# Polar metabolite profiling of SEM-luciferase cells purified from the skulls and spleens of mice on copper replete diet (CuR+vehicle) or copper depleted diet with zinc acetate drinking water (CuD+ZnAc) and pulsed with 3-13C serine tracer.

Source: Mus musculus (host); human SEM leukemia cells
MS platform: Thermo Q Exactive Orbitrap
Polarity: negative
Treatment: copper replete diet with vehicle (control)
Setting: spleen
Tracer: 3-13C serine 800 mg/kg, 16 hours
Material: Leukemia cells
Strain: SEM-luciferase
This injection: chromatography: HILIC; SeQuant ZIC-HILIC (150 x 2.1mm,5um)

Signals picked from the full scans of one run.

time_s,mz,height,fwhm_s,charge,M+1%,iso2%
18,128.036,3.0e6,13,-,-,-
25,132.057,3.7e5,8,-,-,-
25,177.079,8.6e4,15,-,-,-
25,178.063,8.1e4,8,-,-,-
25,164.047,7.5e4,8,-,-,-
26,175.063,1.4e5,14,-,-,-
30,114.936,1.8e5,13,-,-,-
34,128.036,3.3e6,28,-,-,-
34,334.897,2.0e5,94,-,-,-
34,155.000,1.5e5,5,-,-,-
36,163.063,2.9e5,6,-,-,-
38,114.936,2.6e5,11,-,-,-
38,286.920,8.4e4,76,-,-,-
40,125.900,2.1e5,30,-,-,-
41,107.036,5.5e5,6,-,-,-
41,148.052,4.7e5,5,-,-,-
41,121.052,3.4e5,6,-,-,-
41,175.063,2.7e5,6,-,-,-
41,122.036,2.4e5,22,-,-,-
41,166.062,1.0e5,18,-,-,-
41,108.021,9.4e4,23,-,-,-
46,216.089,1.3e5,12,-,-,-
46,325.205,7.8e4,12,-,-,-
47,107.036,3.5e5,5,-,-,-
47,114.936,1.9e5,8,-,-,-
50,125.900,1.7e5,18,-,-,-
53,351.013,3.5e5,85,-,-,-
53,130.041,2.3e5,6,-,-,-
53,232.925,2.3e5,4,-,-,-
53,133.052,2.2e5,4,-,-,-
53,147.068,1.4e5,19,-,-,-
53,184.062,9.1e4,36,-,-,-
53,107.045,7.6e4,9,-,-,-
54,847.595,8.0e4,25,-,-,-
55,350.871,9.0e4,91,-,-,-
57,137.941,1.2e6,15,-,-,-
57,140.978,3.3e5,92,-,-,-
58,400.869,1.5e5,88,-,-,-
58,474.287,8.2e4,21,-,-,-
59,202.036,7.8e4,25,-,-,-
